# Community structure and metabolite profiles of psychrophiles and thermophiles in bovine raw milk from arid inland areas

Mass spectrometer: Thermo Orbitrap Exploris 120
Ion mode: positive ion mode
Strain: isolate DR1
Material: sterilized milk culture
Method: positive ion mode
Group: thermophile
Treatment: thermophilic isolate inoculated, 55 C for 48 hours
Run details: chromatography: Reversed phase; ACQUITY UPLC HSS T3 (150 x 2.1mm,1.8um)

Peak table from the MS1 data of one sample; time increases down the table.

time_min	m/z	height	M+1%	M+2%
4.71	471.4532	7.1e4	35	-
4.72	286.2384	3.0e5	32	-
4.72	178.1230	1.4e5	-	-
4.72	576.3909	9.6e4	34	-
4.72	135.0807	8.7e4	-	-
4.72	174.0917	7.1e4	-	-
4.72	124.0872	6.9e5	-	-
4.72	102.0340	3.1e5	-	-
4.72	212.1650	3.0e5	13	-
4.72	230.1756	1.5e5	16	-
4.72	252.1580	9.5e4	-	-
4.72	571.4696	7.1e4	43	-
4.73	264.1577	1.1e5	-	-
4.73	242.1757	8.4e4	-	-
4.73	187.0652	6.5e4	-	-
4.74	519.4091	5.8e4	78	-
4.74	358.1482	1.0e5	-	-
4.75	347.2313	1.2e5	20	-
4.76	325.2496	7.5e4	32	-
4.76	340.2313	7.3e4	26	-
4.76	265.2017	5.7e4	-	-
4.76	202.2171	3.8e5	12	-
4.76	257.2231	5.7e4	-	-
4.77	279.2050	5.4e4	-	-
4.78	290.2698	4.9e5	17	-
4.78	809.3997	6.2e4	54	-
4.79	395.2915	4.1e5	26	-
4.79	286.2384	8.1e4	-	-
4.79	262.2383	7.5e4	-	-
4.80	314.2698	1.2e5	25	-
4.80	334.2961	1.0e5	19	-
4.80	200.1650	1.9e5	15	-
4.80	216.1963	1.5e5	-	-
4.80	238.1784	6.1e4	-	-
4.80	472.3128	5.5e4	42	-
4.81	222.1470	2.3e5	13	-
4.81	262.2172	8.9e4	-	-
4.81	376.2031	5.6e4	-	-
4.81	251.7338	2.0e5	34	-
4.82	306.2435	1.7e5	21	-
4.82	387.1713	2.1e5	24	-
4.83	313.1266	2.0e5	14	-
4.84	244.2277	9.2e4	-	-
4.84	583.3784	6.3e4	54	-
4.84	227.1283	5.5e4	-	-
4.85	346.2597	1.2e5	-	-
4.85	293.2119	4.7e5	20	-
4.85	351.2151	2.0e5	20	-
4.85	396.3271	8.3e4	29	-
4.85	311.2225	8.0e4	-	-
4.85	195.1385	7.2e4	-	-
4.86	275.2012	4.3e5	19	-
4.86	383.1525	1.9e5	24	16
4.86	401.2786	1.0e5	32	-
4.86	303.0847	7.5e4	-	-
4.86	398.3428	6.6e4	35	-
4.86	235.1700	6.2e4	-	-
4.86	352.2488	5.8e4	-	-
4.86	360.2938	1.3e5	-	-
4.87	269.1367	6.8e5	11	-
4.87	329.1692	1.5e5	19	-
4.87	247.1547	1.0e5	-	-
4.87	113.0600	1.0e5	-	-
4.87	125.0964	9.1e4	-	-
4.88	274.2384	6.3e4	-	-
4.88	527.1561	2.5e5	30	6
4.88	334.2386	1.8e5	23	-
4.89	102.0340	3.0e5	-	-
4.89	778.4877	5.6e4	41	-
4.89	234.1471	6.5e4	-	-
4.90	219.1749	9.1e4	-	-
4.90	178.0998	6.4e4	-	-
4.92	159.1172	6.1e4	-	-
4.92	270.2435	5.6e4	-	-
4.93	314.2697	1.3e5	16	-
4.94	415.1722	4.7e5	18	-
4.94	437.1542	3.2e5	21	-
4.94	397.1616	1.9e5	19	-
4.94	109.0226	1.9e5	-	-
4.94	380.2630	8.1e4	40	-
4.94	341.2805	6.6e4	-	-
4.94	219.0658	5.9e4	-	-
4.95	241.0477	9.6e4	-	-
4.95	252.2156	9.0e4	53	-
4.95	377.8198	3.0e5	47	-
4.95	198.1858	1.5e5	10	-
4.95	302.1968	6.8e4	-	-
4.96	140.0685	1.8e5	-	-
4.96	180.1751	1.1e5	-	-
4.96	186.1856	9.5e4	-	-
4.96	331.0821	3.5e5	17	-
4.96	245.1755	5.5e4	-	-
4.97	426.3014	1.9e5	35	-
4.98	301.0713	7.0e4	-	-
4.99	295.2275	2.0e5	20	-
4.99	353.2310	7.8e4	-	-
4.99	348.2753	7.0e4	-	-
4.99	304.2854	6.6e4	-	-
4.99	195.1384	6.2e4	-	-
4.99	359.3279	2.0e5	21	-
4.99	300.2539	1.1e5	42	-
4.99	207.1384	1.0e5	-	-
4.99	277.2169	7.4e4	23	-
4.99	385.1685	7.1e4	-	-
5.00	339.1576	9.5e4	28	-
5.01	100.5108	2.4e5	-	-
5.01	243.0771	7.3e4	-	-
5.01	109.1015	5.8e4	-	-
5.02	353.1464	9.8e4	26	-
5.02	144.1386	1.8e5	-	-
5.04	381.3123	7.6e4	27	-
5.04	650.8083	7.3e4	-	-
5.04	266.2485	5.6e4	-	-
5.04	398.3424	6.5e4	39	-
5.05	228.2691	6.3e4	-	-
5.06	100.5101	2.9e5	-	-
5.06	129.0702	5.9e4	-	-
5.06	376.8120	6.0e4	-	-
5.07	406.3536	9.5e4	29	-
5.07	307.1411	6.1e4	-	-
5.07	362.3276	4.2e5	24	-
5.08	301.1993	8.5e4	-	-
5.08	279.2174	5.4e4	-	-
5.08	219.1750	1.3e5	-	-
5.09	510.4027	8.6e4	30	-
5.09	350.2702	7.4e4	27	-
5.09	216.1600	1.3e5	-	-
5.09	374.3641	5.9e4	-	-
5.09	376.2034	5.8e4	-	-
5.09	236.1628	5.9e5	14	-
5.09	214.1808	4.3e5	13	-
5.09	238.1421	1.3e5	-	-
5.09	211.1335	7.5e4	-	-
5.10	196.0763	1.3e5	15	-
5.10	327.2175	9.5e4	-	-
5.10	112.5200	5.8e4	-	-
5.10	309.2069	1.5e5	-	-
5.11	190.1266	9.0e4	-	-
5.11	195.1384	1.2e5	-	-
5.12	235.1311	1.6e5	12	-
5.14	415.2027	4.1e5	29	-
5.14	296.2569	1.4e5	20	-
5.14	378.3226	7.3e4	-	-
5.14	226.2536	3.2e5	18	-
5.15	285.2908	4.9e5	17	-
5.15	429.1879	4.7e5	22	-
5.15	451.1700	2.1e5	26	-
5.15	299.1109	1.9e5	-	-
5.15	411.1774	1.7e5	30	-
5.15	301.2859	8.8e4	-	-
5.15	337.1994	8.4e4	-	-
5.16	542.6755	8.5e4	-	-
5.16	133.0287	5.6e4	-	-
5.16	334.2962	3.3e5	25	-
5.16	104.1072	6.0e4	-	-
5.17	195.0657	3.2e5	14	-
5.17	545.3749	8.7e4	-	-
5.17	847.7005	5.9e4	-	-
5.17	152.9952	5.5e4	-	-
5.17	275.2014	7.7e4	-	-
5.18	311.2226	5.4e5	19	-
5.18	384.3097	2.3e5	21	-
5.18	406.3539	2.2e5	25	-
5.18	223.1334	1.4e5	-	-
5.18	464.3154	7.7e4	38	-
5.18	552.3679	6.3e4	-	-
5.18	351.2152	2.0e5	26	-
5.18	240.1964	8.3e4	-	-
5.18	486.3288	8.1e4	55	-
5.18	377.1817	7.4e4	-	-
5.18	241.1441	6.8e4	-	-
5.18	542.5083	6.8e4	-	-
5.18	258.2070	6.7e4	-	-
5.18	330.5011	6.0e4	-	-
5.19	399.1635	2.8e5	20	-
5.19	293.2119	2.8e5	16	-
5.19	263.6846	6.3e4	-	-
5.19	394.2082	5.8e4	-	-
5.19	428.3362	5.8e4	-	-
5.19	442.3023	5.8e4	-	-
5.19	205.1228	5.8e4	-	-
5.19	102.0341	3.5e5	-	-
5.19	110.5221	2.9e5	-	-
5.19	186.2221	2.4e5	16	-
5.19	109.0226	2.2e5	-	-
5.19	167.9990	9.3e4	-	-
5.19	112.5200	8.8e4	-	-
5.19	508.3420	6.7e4	-	-
5.20	118.0865	5.8e5	-	-
5.20	560.3460	2.0e5	35	-
5.20	224.0923	1.7e5	-	-
5.20	349.1996	7.6e4	-	-
5.20	163.1122	1.5e5	-	-
5.20	357.2178	1.2e5	31	-
5.21	154.9906	6.9e5	-	-
5.21	139.1121	6.3e5	11	-
5.21	457.3259	6.7e4	-	-
5.21	542.8429	6.3e4	-	-
5.21	288.2632	1.2e5	-	-
5.21	100.5130	8.5e4	-	-
5.21	288.3236	8.1e4	-	-
5.22	288.2737	3.3e5	-	-
5.23	394.0371	5.7e4	-	-
5.23	391.8357	1.4e5	-	-
5.23	288.1760	1.4e5	33	-
5.23	254.2486	6.3e4	-	-
5.23	114.0168	5.7e4	-	-
5.23	282.2225	5.5e4	-	-
5.24	283.2748	5.6e4	-	-
5.24	354.2662	2.0e5	39	-
5.24	235.1332	9.6e4	-	-
5.24	291.1082	7.3e4	-	-
5.24	149.9564	6.4e4	-	-
5.24	140.9861	6.2e4	-	-
5.25	313.0905	2.0e5	-	-
5.25	392.3379	8.3e4	-	-
5.25	112.5199	8.1e4	-	-
5.25	213.1468	9.7e4	-	-
5.25	307.0975	6.8e4	-	-
5.25	163.0757	6.1e4	-	-
5.25	200.2014	6.0e4	-	-
5.25	686.2032	6.0e4	-	-
5.26	113.9639	6.8e5	-	-
5.26	100.5101	5.8e5	-	-
5.26	101.5089	9.8e4	-	-
5.26	211.1334	9.1e4	-	-
5.26	310.1142	6.8e4	-	-
5.26	175.9550	5.5e4	-	-
5.27	302.2699	3.8e5	-	-
5.27	279.1788	1.7e5	-	-
5.27	118.5279	1.1e5	-	-
5.27	484.3491	7.1e4	-	-
5.27	551.5051	5.7e4	-	-
5.27	240.2330	8.3e4	-	-
5.28	200.2377	3.5e5	17	-
5.28	332.2973	1.4e5	-	-
5.28	112.5195	1.3e5	-	-
5.28	583.5598	1.2e5	-	-
5.28	331.1914	9.8e4	-	-
5.28	109.5218	8.0e4	-	-
5.28	428.3379	6.4e4	-	-
5.28	101.0112	5.4e4	-	-
5.28	119.0139	2.4e5	-	-
5.28	156.9910	1.8e5	-	-
5.28	258.2432	1.3e5	-	-
5.28	263.9353	6.5e4	-	-
5.29	172.1700	1.3e5	-	-
5.29	334.4802	9.6e4	-	-
5.29	224.9892	7.5e4	-	-
5.29	439.9978	6.0e4	-	-
5.29	440.3227	5.4e4	-	-
5.29	261.1104	3.3e5	-	-
5.29	562.2025	7.4e4	-	-
5.29	537.1674	6.9e4	-	-
5.29	312.3274	5.8e4	-	-
5.30	574.3611	3.5e5	39	-
5.30	596.3436	2.0e5	-	-
5.30	540.2202	1.5e5	37	-
5.30	112.5199	9.5e4	-	-
5.30	247.1787	8.9e4	-	-
5.31	293.1726	7.1e4	-	-
5.31	225.1968	6.0e4	-	-
5.31	210.1858	4.1e5	19	-
5.31	256.2644	3.6e5	23	-
5.31	100.5129	1.0e5	-	-
5.31	847.3007	7.8e4	-	-
5.31	143.9594	6.2e4	-	-
5.31	596.4124	6.1e4	-	-
5.32	108.0231	8.5e4	-	-
5.33	213.6355	1.3e5	-	-
5.33	270.2800	1.2e5	-	-
5.33	330.2502	1.2e5	-	-
5.33	180.9902	6.6e4	-	-
5.33	223.0971	6.7e5	16	-
5.33	310.2723	6.2e5	15	-
5.33	605.5424	1.6e5	-	-
5.33	110.5186	8.8e4	-	-
5.33	405.3699	6.6e4	-	-
5.33	206.0898	6.0e4	-	-
5.34	583.5593	2.3e5	-	-
5.34	323.2424	2.1e5	-	-
5.34	193.1222	1.7e5	-	-
5.34	504.3901	1.2e5	-	-
5.34	165.9914	1.1e5	-	-
5.34	574.4003	9.4e4	-	-
5.34	310.1139	9.0e4	-	-
5.34	130.0866	8.7e4	-	-
5.34	114.0168	8.3e4	-	-
5.34	152.9953	5.9e4	-	-
5.34	226.2535	5.5e4	-	-
5.34	143.0819	5.5e4	-	-
5.34	313.2382	3.4e5	-	-
5.34	258.2800	2.9e5	-	-
5.34	323.4935	1.9e5	-	-
5.34	207.1749	1.3e5	-	-
5.34	330.5012	1.2e5	-	-
5.34	371.3167	1.2e5	-	-
5.34	167.1070	1.1e5	-	-
5.34	158.9864	8.6e4	-	-
5.34	237.1492	7.4e4	-	-
5.34	138.9957	6.0e4	-	-
5.35	348.3120	2.5e5	-	-
5.35	291.1963	1.3e5	-	-
5.35	184.4859	9.2e4	-	-
5.35	155.9751	5.9e4	-	-
5.36	354.2989	3.7e5	-	-
5.36	295.2275	2.1e5	-	-
5.36	353.2309	1.2e5	-	-
5.36	242.2850	1.1e5	-	-
5.36	140.9961	7.4e4	-	-
5.36	292.1032	5.8e4	-	-
5.36	229.1805	3.6e5	15	-
5.36	368.2818	2.1e5	-	-
5.36	158.1543	9.6e4	-	-
5.36	331.9170	9.2e4	-	-
5.36	161.9700	6.2e4	-	-
5.37	317.0749	5.2e5	16	-
5.37	184.9860	4.5e5	-	-
5.37	350.9366	2.5e5	46	-
5.37	273.2545	1.9e5	-	-
5.37	268.1891	1.1e5	-	-
5.37	200.1470	1.1e5	-	-
5.37	182.5882	1.1e5	-	-
5.37	301.0310	8.0e4	-	-
5.37	430.6542	7.8e4	-	-
5.37	223.1698	7.2e4	-	-
5.37	263.1637	6.9e4	-	-
5.37	496.3417	5.7e4	-	-
5.37	439.2983	5.4e4	-	-
5.37	260.0044	2.1e5	-	-
5.37	115.9643	1.4e5	-	-
5.37	112.5201	1.3e5	-	-
5.37	109.1015	1.3e5	-	-
5.37	415.1722	1.1e5	-	-
5.37	339.3743	9.4e4	-	-
5.37	384.6102	8.6e4	-	-
5.37	369.5998	8.1e4	96	-
5.37	508.3600	7.4e4	-	-
5.37	351.2154	7.2e4	-	-
5.37	611.4295	6.1e4	-	-
5.38	195.9939	1.9e5	-	-
5.38	107.0494	1.7e5	-	-
5.38	387.3230	1.3e5	24	-
5.38	312.2356	6.0e4	-	-
5.38	135.0808	2.3e5	-	-
5.38	210.0920	2.2e5	-	-
5.38	266.1525	8.8e4	-	-
5.38	313.1996	7.6e4	-	-
5.38	227.1266	7.5e4	-	-
5.38	330.7519	5.9e4	-	-
5.39	847.2995	1.3e5	-	-
5.39	218.0987	4.1e5	-	-
5.40	302.2699	6.6e5	18	-
5.40	504.8918	9.2e4	-	-
5.41	503.8883	3.5e5	65	-
5.41	272.2592	2.5e5	19	-
5.41	362.3277	1.6e5	20	-
5.41	248.1441	7.2e4	-	-
5.41	301.0762	4.5e5	21	-
5.42	272.2229	1.7e5	23	-
5.42	847.9014	8.6e4	-	-
5.42	195.1020	7.4e4	-	-
5.42	424.1225	6.0e4	-	-
5.42	254.2122	2.1e5	17	-
5.42	268.2643	1.6e5	-	-
5.43	262.1787	1.9e5	17	-
5.43	192.1388	1.3e5	-	-
5.43	258.2799	4.3e5	17	-
5.43	240.1965	1.2e5	-	-
5.43	165.0915	5.7e4	-	-
5.43	125.9865	5.6e4	-	-
5.44	364.2680	4.1e5	27	5
5.44	480.2455	6.8e4	-	-
5.44	323.7442	6.0e4	-	-
5.45	346.3326	2.0e5	21	-
5.45	509.2773	1.8e5	28	-
5.45	847.0998	7.0e4	-	-
5.45	485.2008	2.5e5	19	-
5.46	330.3014	3.1e5	21	-
5.46	345.0980	1.8e5	23	-
5.46	554.2361	1.6e5	30	-
5.46	576.2180	1.0e5	24	-
5.47	118.0865	4.5e5	-	-
5.47	349.1999	7.0e4	-	-
5.48	309.2067	9.9e4	-	-
5.48	181.1228	1.0e5	-	-
5.48	224.0637	7.7e4	-	-
5.49	223.0643	5.7e5	-	-
5.49	225.0612	6.4e4	-	-
5.49	327.1424	5.7e5	16	-
5.49	154.0058	6.3e4	-	-
5.49	214.0271	6.1e4	-	-
5.50	305.1603	3.6e5	17	-
5.50	259.1547	1.5e5	-	-
5.50	185.0813	1.0e5	-	-
5.50	175.1122	8.2e4	-	-
5.50	203.0920	5.6e4	-	-
5.50	129.0185	5.5e4	-	-
5.50	401.2966	1.4e5	52	-
5.50	321.9202	7.3e4	43	-
